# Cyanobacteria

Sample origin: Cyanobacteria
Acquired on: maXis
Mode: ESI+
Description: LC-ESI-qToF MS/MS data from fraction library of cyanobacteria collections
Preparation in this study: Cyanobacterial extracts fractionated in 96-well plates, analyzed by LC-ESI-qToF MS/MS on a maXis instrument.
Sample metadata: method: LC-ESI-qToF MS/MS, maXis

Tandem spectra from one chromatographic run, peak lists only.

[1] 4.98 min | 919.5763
211.0651=56.5|223.0607=27.2|229.0746=29.6|230.0815=22.1|241.0745=21.8|251.0997=56.8|291.1250=40.2|307.1584=34.4|309.1339=35.6|325.1680=73.7|331.1593=100.0|343.1782=23.6|344.1949=34.1|347.1486=29.6|349.1682=78.9|353.1695=22.4|365.1618=36.3|383.1762=38.7|405.1598=28.4|503.2717=21.4|600.3654=24.2|611.3781=34.7|633.3572=57.7|634.3627=68.0|635.3851=36.3|636.3828=28.7|639.3822=62.8|677.9662=25.1

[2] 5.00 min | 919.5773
211.1119=36.5|229.1265=78.1|241.1307=45.5|247.1448=44.5|251.1493=27.7|267.1433=23.5|291.1920=31.6|292.1893=31.0|295.1864=23.2|307.1919=27.4|307.2253=87.4|309.2046=26.1|325.2412=72.6|331.2358=76.8|349.2463=100.0|365.2401=23.9|367.2653=57.4|405.2527=37.7|435.2986=28.7|479.3757=41.0|491.3701=21.6|519.4254=21.6|599.4849=30.0|611.5149=33.5|633.5087=56.4|634.5035=26.1|635.5247=40.3|639.5253=82.6

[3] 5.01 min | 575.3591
93.0929=3.6|131.1161=3.1|139.1416=2.8|149.1263=2.7|181.1667=2.6|189.1725=2.9|207.1431=10.7|224.1051=3.0|229.2535=2.8|232.2285=2.8|245.1676=3.1|251.2573=4.4|270.2788=2.8|287.2520=2.6|289.2202=6.3|291.2579=100.0|291.7426=2.8|292.2641=25.2|293.2752=11.0|303.2879=2.7|307.2336=2.6|309.2707=8.6|310.2787=2.7|325.2424=2.8|333.2819=2.9|447.3885=2.5|494.2820=2.7|494.3572=2.8

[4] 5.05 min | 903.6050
195.1416=3.2|215.1075=3.2|217.1286=22.9|229.1320=39.2|247.1548=2.9|292.2528=2.8|308.2328=5.5|311.2202=4.0|313.2450=22.2|314.2473=3.3|315.2502=3.9|325.2438=7.7|326.2423=5.5|329.2335=6.0|330.2343=4.2|331.2596=100.0|332.2624=20.3|333.2716=6.7|343.2552=6.6|501.3565=4.5|597.4752=3.0|600.5101=2.7|612.5192=3.0|617.5368=49.6|618.5452=15.8|619.5455=5.5|621.5238=3.3|622.5091=2.8

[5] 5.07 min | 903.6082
58.9896=6.8|137.0619=6.7|159.0496=5.9|185.0486=6.1|207.0927=6.1|217.0772=7.1|218.0808=6.5|229.0803=36.4|230.0866=7.5|245.0754=6.4|307.1595=10.7|308.1599=7.3|313.1741=21.4|314.1762=7.6|329.3171=6.1|331.1839=100.0|332.1896=19.3|333.7417=7.1|342.1638=6.5|343.1732=6.4|479.2829=6.6|480.2653=6.4|516.0967=6.5|613.3954=7.2|617.3959=66.7|618.3993=17.1|619.3896=7.0|622.3615=6.7

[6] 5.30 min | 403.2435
133.0697=4.8|173.8850=4.6|179.0649=4.3|199.1369=5.3|205.1924=6.5|222.0041=5.0|223.1056=4.6|243.1318=4.4|275.1313=4.5|289.1978=6.3|292.1736=5.3|293.1371=4.3|295.0997=5.9|299.0823=5.1|300.1744=6.6|301.1862=6.7|317.6660=5.3|323.1169=4.6|325.8912=4.6|337.0253=4.3|357.2167=4.6|359.0811=5.3|382.1081=4.6|382.3143=5.4|400.2331=4.7|400.3286=4.4|401.2422=9.0|403.2452=100.0

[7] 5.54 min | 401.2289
180.0748=2.8|187.1617=2.6|194.0637=3.3|199.1171=3.1|205.7599=2.7|216.9446=2.6|219.1000=5.5|229.0838=2.5|254.9080=2.9|256.0086=2.5|262.9298=3.0|273.1540=3.3|274.1583=2.6|276.9928=2.5|283.0975=2.8|293.2051=2.7|302.1912=2.7|323.2208=4.7|324.1902=3.1|324.2225=2.7|355.2481=2.8|357.1863=3.3|365.2125=3.5|366.2820=2.8|385.2243=2.6|398.8882=3.4|399.2092=4.1|401.2302=100.0

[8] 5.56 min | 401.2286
135.0764=3.2|146.0970=3.5|167.0667=3.2|177.0960=5.7|187.1154=4.0|217.1175=4.1|219.1008=9.6|256.1455=3.6|271.2003=4.3|275.1569=3.4|291.1539=3.4|296.2972=3.4|306.1445=7.1|317.3713=3.9|323.2627=4.0|327.1783=4.5|335.2104=4.7|337.1748=3.4|343.9140=3.7|357.1259=4.0|357.1599=3.6|358.0142=4.0|363.1728=3.5|385.2302=6.0|386.2699=3.3|399.2155=3.4|399.3134=5.0|401.2296=100.0

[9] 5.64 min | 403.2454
109.0264=7.6|129.0574=12.2|139.0071=8.5|178.0934=7.8|179.0880=7.6|185.1334=7.4|187.1100=8.7|190.1632=7.4|219.1015=8.0|225.1285=8.2|235.9305=8.9|254.0699=8.5|267.9850=8.2|269.2179=9.3|273.1672=7.8|274.1544=42.5|275.1595=8.5|315.1594=11.7|318.8694=7.6|323.2190=10.2|323.2628=8.0|325.1693=8.7|341.2399=8.7|342.2259=8.7|385.2392=7.6|401.2298=39.7|401.3086=8.5|403.2448=100.0

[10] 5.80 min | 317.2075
93.0701=5.5|112.0457=3.9|119.0881=8.0|120.0871=5.0|125.0955=4.5|137.0640=4.2|137.0975=5.2|145.0669=4.0|147.0730=4.4|159.1197=8.1|171.1168=4.4|184.1220=4.8|207.1440=4.0|211.1706=4.3|215.0609=4.3|225.2121=4.5|229.0801=4.0|265.2006=4.0|279.0968=5.0|279.2364=3.9|283.1980=4.6|286.0688=4.0|301.2125=8.8|315.1005=10.8|315.1483=5.5|315.1924=10.0|315.2211=31.9|317.2089=100.0

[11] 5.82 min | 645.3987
109.0638=8.9|175.1114=18.7|192.1085=9.7|207.0979=25.6|207.1354=10.5|211.1099=12.2|221.1567=10.1|229.0843=11.2|237.0567=8.5|247.1267=8.9|249.0856=10.7|262.0013=10.5|293.1744=9.5|317.2048=10.7|324.2332=9.3|333.1752=15.8|335.2187=100.0|336.1853=9.7|336.2187=21.9|343.2169=9.1|351.1874=15.4|364.2623=10.1|453.9502=9.3|463.2069=9.3|477.0801=9.1|503.2596=9.1|528.1469=9.1|633.3765=8.9

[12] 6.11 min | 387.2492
110.9506=5.8|180.1492=5.4|192.7762=5.3|217.0790=5.7|228.8521=6.3|231.0975=5.1|249.1196=5.3|274.1049=4.8|311.0737=5.0|315.2506=5.6|323.1155=5.6|327.1850=5.8|330.3389=5.4|335.1636=5.2|343.2216=6.5|349.2041=7.4|363.2443=5.6|367.1769=6.6|371.2236=5.1|384.2107=6.0|384.7063=6.2|385.1046=5.4|385.1384=5.2|385.1935=5.6|385.2353=33.1|385.2809=5.4|385.3077=10.5|387.2505=100.0

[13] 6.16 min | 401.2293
144.0476=7.8|155.0886=7.4|167.0642=8.2|176.1123=8.6|177.0008=6.6|178.0907=7.9|180.0705=6.9|201.1245=7.4|201.9665=6.5|219.0103=6.9|220.1486=6.5|221.0768=6.3|231.8702=9.2|250.0540=10.2|269.1485=7.6|273.1442=7.9|283.2617=7.3|321.2395=11.0|322.2382=12.6|323.2128=6.5|343.2152=7.3|354.2012=7.1|361.9831=7.8|383.3037=6.5|398.2621=6.6|399.2056=7.9|399.2743=16.5|401.2303=100.0

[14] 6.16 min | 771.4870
187.0338=10.0|189.0452=7.3|233.0748=7.3|281.0453=7.5|292.2314=10.0|296.2289=8.9|343.2244=8.9|344.0213=8.7|363.9244=8.7|375.2261=7.9|376.8972=8.7|383.2292=8.7|389.2172=6.9|391.1986=8.9|401.2209=8.1|413.2360=7.1|430.9107=7.1|497.2816=7.7|500.8695=7.9|529.2407=7.3|637.3347=8.1|688.9547=8.1|723.4211=8.3|767.5210=7.5|771.4887=100.0

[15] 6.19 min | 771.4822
191.2162=5.6|236.1082=6.0|245.1441=6.5|247.0892=5.9|283.0914=5.4|291.1951=6.5|301.1341=5.9|322.1516=5.9|360.2176=6.0|361.2382=5.7|374.2366=6.2|375.2498=6.2|376.2606=5.9|390.2619=6.0|391.2716=6.6|393.2212=6.0|402.2144=6.5|409.3348=5.7|418.3470=7.2|419.2022=5.7|433.2873=7.0|434.3007=6.2|524.2675=5.7|531.0012=5.6|666.3065=6.8|725.1182=6.2|768.5206=6.2|771.4849=100.0

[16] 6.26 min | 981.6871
239.0941=56.4|243.0867=13.3|245.1111=20.3|251.0936=12.4|257.1076=100.0|258.1127=19.1|261.0969=13.3|275.1178=28.4|276.1218=14.2|335.1900=54.2|336.1910=11.0|337.2278=12.4|341.2073=16.0|353.1992=81.1|359.2137=36.7|369.1841=11.5|371.2091=54.8|409.2269=11.6|413.1561=10.2|535.3293=62.3|536.3265=22.8|537.3330=12.8|553.3282=10.6|631.4318=21.5|667.4418=87.0|668.4487=33.3|669.4490=11.6|673.4648=44.9

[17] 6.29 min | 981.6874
239.0956=59.4|240.0979=7.6|241.1066=7.7|257.1047=66.8|258.1078=10.8|275.1175=37.9|287.1120=10.4|291.1118=11.0|335.1888=76.2|336.1940=15.2|341.2075=16.6|351.1900=9.2|353.1983=100.0|354.2068=24.6|357.1416=9.8|359.2130=31.7|371.2138=48.4|372.2143=16.6|439.2343=23.6|440.2316=9.5|451.2322=14.1|535.3311=24.2|535.4078=8.5|536.3301=13.4|667.4465=72.9|668.4510=48.5|669.4507=18.6|673.4684=20.3

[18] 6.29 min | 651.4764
149.0925=2.6|235.1308=48.8|236.1333=6.9|337.2350=100.0|338.2378=18.8|339.2424=2.5

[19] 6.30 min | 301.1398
117.0683=9.3|121.0990=6.9|122.1019=7.9|133.0995=7.8|135.0144=8.8|156.0915=8.3|159.1172=7.4|160.0650=10.8|161.1293=7.3|165.9676=6.9|171.1169=6.6|179.1120=7.8|185.1226=7.1|189.0917=7.6|195.1159=7.9|199.0638=7.1|205.1267=6.9|211.1504=6.8|219.1458=7.9|257.1117=8.6|257.1813=6.9|259.1229=7.4|265.1937=9.1|267.2127=8.3|278.1750=8.4|283.0641=9.5|283.2583=7.3|301.1402=100.0

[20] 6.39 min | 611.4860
95.0845=7.9|121.0990=7.7|123.1152=18.3|124.1201=7.5|135.1154=14.1|137.1340=8.3|139.1761=7.6|149.1301=11.2|153.1284=10.1|155.1066=9.8|157.1278=8.2|167.1431=11.8|219.2195=8.3|233.2268=12.5|263.2376=11.5|265.1875=8.6|279.2308=38.7|293.2137=11.3|296.2332=8.7|297.0904=11.3|297.2477=14.9|301.1367=11.5|319.2245=11.6|337.2359=12.6|405.3694=11.2|423.3910=13.0|469.3450=8.0|611.4866=100.0

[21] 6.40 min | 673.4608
103.9831=4.0|145.0240=2.3|151.0369=2.2|177.1246=4.2|188.0787=7.0|195.1002=2.7|207.1004=2.2|217.0801=8.6|273.1483=2.8|315.1916=4.4|316.1989=2.1|337.2344=31.1|338.2389=6.8|341.2053=6.8|342.2089=4.0|343.2169=3.2|359.2178=100.0|360.2216=15.5|361.2343=23.6|362.2390=5.0

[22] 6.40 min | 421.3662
121.1020=6.4|123.1171=13.8|135.1185=9.0|137.1364=6.0|151.1167=6.1|157.1053=6.3|159.1148=6.1|173.1353=10.5|175.1602=7.2|179.1553=6.0|193.1916=6.1|203.1781=7.2|207.1768=7.4|249.2523=8.3|263.2353=22.4|265.2555=13.0|299.2787=6.9|308.2623=6.3|319.2572=6.4|387.2484=35.2|387.3743=8.0|388.2520=23.8|403.3579=35.7|404.3564=9.4|405.3723=44.5|406.3753=17.7|419.2762=68.5|421.3650=100.0

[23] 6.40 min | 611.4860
121.1007=15.0|125.0989=12.0|127.1182=15.2|135.1162=15.0|147.1190=11.4|153.0901=16.7|155.1098=21.9|163.1492=16.2|169.1220=29.7|170.1343=12.2|173.1251=15.4|181.1529=11.0|193.1663=10.6|209.1656=12.5|261.2193=13.3|279.2295=47.9|280.2360=26.8|295.1887=16.0|297.2420=47.5|298.2499=15.4|299.2580=17.3|337.2334=18.1|405.3727=13.7|425.3476=12.7|469.3466=12.2|499.4219=16.3|576.5178=11.0|611.4880=100.0

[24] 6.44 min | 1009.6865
173.0200=14.9|188.0754=11.3|203.0658=18.9|205.0807=13.7|211.0653=19.3|215.0633=14.1|217.0791=28.2|229.0828=13.3|336.2018=12.1|341.2086=38.4|353.1986=20.7|356.0034=11.1|359.2172=59.6|360.2268=14.1|377.2072=18.3|381.1982=49.3|382.2085=39.4|383.2192=39.8|399.2099=16.1|673.4680=26.6|689.4264=11.9|690.4182=11.3|691.4436=19.3|693.4584=11.1|695.4480=100.0|696.4464=42.3|697.4629=32.8|698.4514=25.4

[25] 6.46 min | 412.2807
121.0666=6.7|174.9843=6.0|183.0064=6.1|185.0850=6.3|186.9828=6.3|195.1360=6.5|207.1005=33.0|211.0657=6.0|228.1313=11.3|229.0762=7.1|266.1776=6.8|267.0550=7.2|269.1725=8.1|270.1765=7.2|271.1544=27.6|286.0462=6.3|299.1880=8.2|335.2151=8.3|337.2357=100.0|343.2698=6.4|361.2804=6.7|371.2087=9.6|387.1912=7.1|395.2688=6.5|397.2994=9.3|410.1344=10.4|410.1878=6.4|412.2803=27.4

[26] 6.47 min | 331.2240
95.0875=4.4|111.1173=3.9|119.0836=2.9|120.0950=2.8|133.0995=4.2|139.1131=3.0|139.1456=2.5|147.1160=4.2|149.0953=2.9|153.1196=2.5|155.1076=4.6|156.1712=2.5|161.1330=4.8|163.1481=2.9|165.1610=4.8|167.1414=4.8|179.1444=4.9|181.1562=2.8|189.0042=2.6|193.1658=2.8|194.1664=2.7|217.1969=2.7|227.2057=2.6|229.0835=4.2|233.1114=2.5|245.2252=7.3|263.2362=15.5|331.2242=100.0

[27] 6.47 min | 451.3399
131.0844=9.0|137.0967=11.1|147.1163=16.9|155.1057=7.9|157.1003=8.4|163.1104=8.3|167.1054=8.0|183.1143=8.3|183.1366=24.0|196.1404=7.9|263.2386=21.3|275.1989=9.1|279.2320=15.0|293.2445=7.9|299.2269=7.9|305.2471=7.5|335.2565=10.0|397.3129=12.0|398.3163=15.4|399.3207=12.2|415.3185=31.8|416.3241=14.9|417.3308=11.9|433.3299=100.0|434.3340=27.5|435.3459=17.4|436.3507=10.8|451.3401=96.4

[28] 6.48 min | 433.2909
95.0873=7.5|103.0449=7.5|109.0992=7.5|131.0844=8.1|135.0838=10.7|137.1410=9.3|141.0821=7.8|144.1002=7.5|161.1319=7.5|181.1100=9.7|183.1404=7.6|211.0663=13.9|214.9997=7.8|226.9418=9.0|227.1847=8.3|247.0920=7.8|263.2302=8.0|290.2174=9.2|302.2191=7.8|319.2286=8.1|353.2089=12.2|397.3095=10.8|415.2625=7.6|415.3340=14.2|416.3338=7.8|417.3387=17.5|419.3908=7.8|433.2929=100.0

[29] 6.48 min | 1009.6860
215.0639=8.8|217.0802=18.4|229.0799=37.4|241.0732=6.6|319.2180=7.9|341.2061=59.7|343.2098=7.8|351.1453=6.5|353.1954=7.3|359.2149=53.9|360.2243=10.4|365.2048=6.4|375.2497=15.7|377.1944=12.5|378.2067=8.9|381.2004=24.9|383.2155=16.4|384.2132=7.6|406.1634=6.9|409.1787=8.9|435.1756=8.9|461.1107=6.7|565.3077=8.8|691.4373=8.0|695.4407=100.0|696.4444=45.4|697.4556=16.5|699.4703=9.0

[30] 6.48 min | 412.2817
127.9925=9.4|141.9747=10.4|165.0945=9.6|195.0993=9.4|207.0994=77.3|211.0457=9.2|213.0257=8.6|217.0708=8.6|227.0618=8.8|227.1217=13.0|229.0793=9.0|249.0323=8.6|249.1485=10.3|255.0331=14.1|256.0399=16.6|257.0430=8.6|259.2030=9.2|271.1568=16.9|272.1575=16.6|302.2502=9.2|337.2336=100.0|338.2354=23.6|349.3017=9.9|351.1304=10.1|353.1936=15.0|369.1674=8.8|397.2926=10.8|412.2854=17.7

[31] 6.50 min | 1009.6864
211.0635=8.5|217.0813=39.3|227.0630=7.8|229.0796=24.0|255.0996=7.1|337.2385=7.2|341.2058=50.2|342.2139=8.2|359.2166=47.2|360.2198=10.8|363.2451=9.7|365.2096=13.1|375.2387=7.7|376.2567=11.2|381.1472=7.9|381.1970=29.5|382.2083=7.8|383.2128=18.1|384.2174=15.3|399.2126=7.5|674.4597=7.1|691.4585=7.2|693.4280=6.9|694.4260=9.1|695.4412=100.0|696.4481=56.5|697.4562=33.0|698.4564=10.9

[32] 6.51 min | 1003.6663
217.0829=14.9|229.0413=23.6|229.0821=22.9|237.0824=14.7|335.1834=14.7|341.2025=56.9|359.2194=32.2|371.1689=29.8|375.1881=26.4|376.1978=18.4|381.1981=30.0|395.2077=14.9|401.1436=14.7|405.1571=43.8|406.1532=19.1|445.1335=13.5|507.3040=16.0|529.2805=28.0|557.2789=16.4|653.4011=15.1|672.4166=24.7|685.4045=19.8|686.3863=16.7|689.4276=100.0|690.4274=22.4|693.4509=13.8|694.4059=13.8|695.4417=42.9

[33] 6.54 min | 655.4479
137.1386=9.5|148.1369=7.8|207.1007=72.8|208.1007=32.2|209.1022=10.6|242.0778=8.7|261.0776=9.4|291.0385=7.8|304.2326=8.9|319.2196=14.3|320.2235=12.6|331.2230=13.6|333.1516=14.3|337.2341=86.5|338.2393=73.4|339.1624=7.8|339.2370=18.2|341.2047=100.0|342.2095=10.9|347.1954=7.8|347.2515=9.7|349.1975=11.1|354.2025=9.2|355.2483=7.8|357.1527=9.5|360.2321=9.7|375.2534=13.6|376.2509=8.2

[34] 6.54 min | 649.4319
152.0821=2.7|155.1085=2.5|177.1306=2.7|178.1332=2.4|207.0996=52.7|207.1469=2.6|208.1051=9.4|213.1274=2.7|229.0713=2.6|235.0937=2.5|265.0933=3.6|320.2215=3.7|331.2219=8.7|332.2255=11.8|335.1916=5.5|337.2357=100.0|338.2366=17.4|339.2450=4.1|341.2067=2.7|342.2019=2.8|343.2247=4.3|353.1986=9.7|371.2077=6.2|375.2507=4.6|507.3021=3.8|508.3062=3.3|562.2708=2.4|649.4333=4.5

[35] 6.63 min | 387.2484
135.0029=5.2|152.1067=5.1|172.0894=6.5|177.1148=5.6|205.1896=7.4|226.0631=8.0|247.1328=7.7|269.1463=7.1|275.1611=5.9|285.1609=5.1|294.0955=6.2|323.2560=5.9|327.1860=5.2|331.2233=14.5|341.1409=8.0|352.8705=7.5|356.1719=5.8|362.9344=6.4|363.1923=5.5|367.1704=9.4|371.2239=8.0|372.2253=5.4|384.1963=6.2|385.1458=4.2|385.1808=10.9|385.2403=14.2|387.2499=100.0

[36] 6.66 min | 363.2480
131.1392=6.2|133.0858=6.2|135.0515=9.7|150.0639=13.6|150.1031=7.5|153.0508=7.8|158.9629=13.0|179.1122=6.8|209.7706=7.7|217.1572=9.1|222.1525=6.0|226.9583=6.2|253.1067=7.1|257.1885=6.3|265.1583=5.8|277.1422=6.3|277.9147=5.5|286.3145=10.6|295.1306=5.8|325.2055=5.9|338.0420=7.2|338.2286=5.9|345.2483=5.8|347.2480=6.5|349.1978=6.0|361.1169=13.3|361.2599=6.0|363.2515=100.0

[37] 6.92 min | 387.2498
177.0568=0.9|227.1232=1.0|228.1340=1.1|247.1369=1.8|289.2558=1.2|309.2040=46.2|310.2084=8.3|311.2032=1.6|318.9377=1.1|354.8702=1.0|385.2339=1.9|385.2932=1.1|387.2515=100.0

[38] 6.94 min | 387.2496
119.0863=1.6|176.1074=1.5|196.8327=1.8|207.1190=1.8|218.1252=1.6|239.0656=1.8|283.1328=2.5|283.1720=1.8|309.2048=72.6|310.2055=14.6|311.2153=3.6|312.2874=1.6|370.7416=1.7|371.1846=1.5|384.1229=1.5|385.1572=1.5|385.1841=3.3|387.2521=100.0

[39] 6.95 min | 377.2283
149.1345=4.3|173.0679=4.8|179.1098=5.8|199.0058=3.4|223.1307=5.3|226.9494=4.5|229.1604=4.4|237.1064=5.4|242.1682=3.8|289.1646=5.7|309.2031=46.3|310.2043=4.8|312.1502=4.1|319.2009=4.0|329.2454=4.3|336.2154=3.7|337.0663=4.1|343.1811=4.0|375.1230=5.3|375.1630=4.7|375.2494=31.6|377.2298=100.0

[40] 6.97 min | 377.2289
109.1035=1.5|128.9537=1.7|165.0155=1.6|180.9977=1.6|194.1235=1.7|201.1587=1.7|221.1097=1.7|223.1316=5.1|224.1279=2.0|237.0847=1.7|243.9459=2.0|259.1585=1.7|260.1077=1.5|263.9931=2.1|297.7968=2.1|301.2081=1.6|303.0469=1.9|307.2570=1.6|309.2058=19.0|310.2054=7.0|327.2043=1.5|337.7239=1.7|340.1825=1.7|359.1833=1.6|361.2419=1.6|375.1950=2.2|375.2515=27.1|377.2306=100.0

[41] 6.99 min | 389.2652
147.0803=2.5|149.0953=3.1|151.1167=2.4|185.1471=3.1|204.1134=2.6|243.0977=3.5|247.1345=3.3|250.1171=5.4|253.1453=2.6|309.1050=2.9|309.2040=19.2|310.2095=2.4|321.1411=3.0|322.2369=2.9|323.2023=2.9|323.9362=3.7|325.3705=2.6|328.3317=2.7|346.2473=2.6|364.1866=2.4|369.1943=3.4|371.2238=2.8|372.0756=2.8|372.2023=2.9|384.8284=2.4|386.2343=2.6|387.2507=38.8|389.2657=100.0

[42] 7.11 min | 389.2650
119.0883=4.8|151.0361=3.7|187.0968=4.7|205.0245=3.8|207.1072=3.1|220.1697=3.0|226.9481=3.8|228.0408=3.2|239.0566=3.1|253.1069=3.8|270.8700=3.1|275.1251=3.1|309.2097=6.9|310.2120=4.2|311.2374=2.3|321.2355=2.7|324.8864=3.1|350.2215=3.1|358.0489=3.6|386.3569=3.8|387.1358=3.2|387.1820=3.8|387.2501=49.0|387.7547=3.5|389.2677=100.0

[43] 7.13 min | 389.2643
149.0207=5.1|163.9205=4.4|201.1220=3.9|202.8899=3.4|221.1629=3.2|236.9683=4.3|255.1214=3.4|258.1822=4.6|263.1852=5.5|270.1498=3.4|279.1571=3.4|284.9292=3.5|286.3116=3.8|289.1372=5.2|306.1486=4.6|309.2075=4.3|310.2002=4.1|318.7456=3.4|321.2451=7.5|326.2976=4.3|343.2138=3.7|350.1853=4.5|371.2234=3.7|373.2933=3.6|386.2942=3.9|387.2035=7.7|387.2493=55.6|389.2667=100.0

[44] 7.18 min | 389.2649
109.1012=2.9|133.0857=3.2|149.0223=2.7|151.1435=3.5|176.0673=3.4|178.0986=4.0|180.9894=3.1|227.1426=2.9|239.1696=3.0|240.7542=3.3|241.1528=3.2|255.1687=3.0|267.1028=2.9|267.1613=4.0|270.9219=2.9|279.1600=3.2|301.9077=2.9|308.6955=2.8|309.2072=3.6|311.1621=4.9|325.3200=4.9|325.9629=2.9|340.2553=3.2|371.2312=3.0|381.4472=3.4|386.2739=2.9|387.2536=21.8|389.2660=100.0

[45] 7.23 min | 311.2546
160.0903=5.3|165.1354=8.6|175.0048=6.6|184.0735=5.6|207.0983=7.9|219.0958=5.6|233.2299=6.5|259.1614=7.0|262.2398=6.6|266.9045=6.9|276.3309=5.9|288.6836=5.9|290.8891=7.5|295.2262=7.0|303.1817=8.9|308.7516=7.8|309.1322=5.7|309.1998=29.2|311.2570=100.0

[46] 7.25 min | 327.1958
96.9947=11.0|132.9824=9.1|144.9255=7.8|165.1174=6.6|187.1127=8.9|187.1481=6.9|199.1704=6.6|201.0793=7.6|229.0904=7.8|250.1766=6.8|257.0733=7.6|260.1104=7.5|261.9174=8.3|285.2984=7.8|286.3115=7.3|287.3081=9.2|297.1758=5.9|309.1711=6.6|325.2733=6.2|327.1943=100.0

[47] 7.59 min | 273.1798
98.1016=4.6|101.0046=4.2|104.0130=6.6|105.0691=4.1|107.0902=7.0|139.9522=5.0|142.1219=3.9|158.9578=4.7|173.1538=6.0|212.2080=6.1|213.2119=4.7|214.0875=6.6|223.1652=4.9|229.2194=10.9|230.2206=30.6|231.2252=5.1|248.1257=5.2|248.2291=5.3|267.1585=4.8|271.1844=4.4|271.3123=4.5|273.1807=100.0

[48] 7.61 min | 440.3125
152.0577=5.7|210.1080=4.1|212.1032=4.0|226.2710=4.4|227.1280=4.8|240.1281=7.3|249.1550=4.3|269.1138=4.1|271.1533=4.2|284.1592=4.1|286.1668=4.1|297.2166=4.3|298.1774=6.5|310.1772=100.0|311.1801=10.4|312.1841=6.1|325.1661=4.2|337.1645=4.4|359.1794=4.4|384.2433=4.3|387.1708=4.5|418.6969=4.2|422.3013=16.1|423.3058=7.5|437.1314=4.3|437.2303=11.6|438.2375=6.0|440.3132=95.0

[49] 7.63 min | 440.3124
101.9407=8.3|132.9870=8.3|133.0696=11.3|158.1071=8.2|177.1597=9.1|203.1817=9.5|228.1035=9.3|232.1399=8.3|269.1167=8.0|271.1476=7.8|274.1454=8.2|279.2065=8.3|281.1687=13.0|284.1902=8.3|294.2455=10.4|297.2230=8.5|298.1751=11.3|309.1712=8.5|310.1759=100.0|311.1785=44.2|315.8700=8.3|323.7425=8.7|327.2181=8.5|365.2658=8.3|401.8510=9.5|437.4929=9.5|438.2307=8.2|440.3122=55.9

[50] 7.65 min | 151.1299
74.9636=17.4|95.0776=16.6|106.0648=19.0|120.0784=13.8|121.0880=15.0|128.0195=17.8|131.9631=17.4|132.0065=13.8|134.0771=15.8|134.0945=26.9|135.1035=100.0|136.1053=33.6|151.1297=36.0

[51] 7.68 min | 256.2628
95.0870=6.6|146.9688=7.1|169.0555=6.9|174.0682=8.4|178.1725=8.4|188.9789=7.4|204.9409=6.9|213.0105=6.8|238.1113=7.4|240.2690=6.5|256.2621=100.0
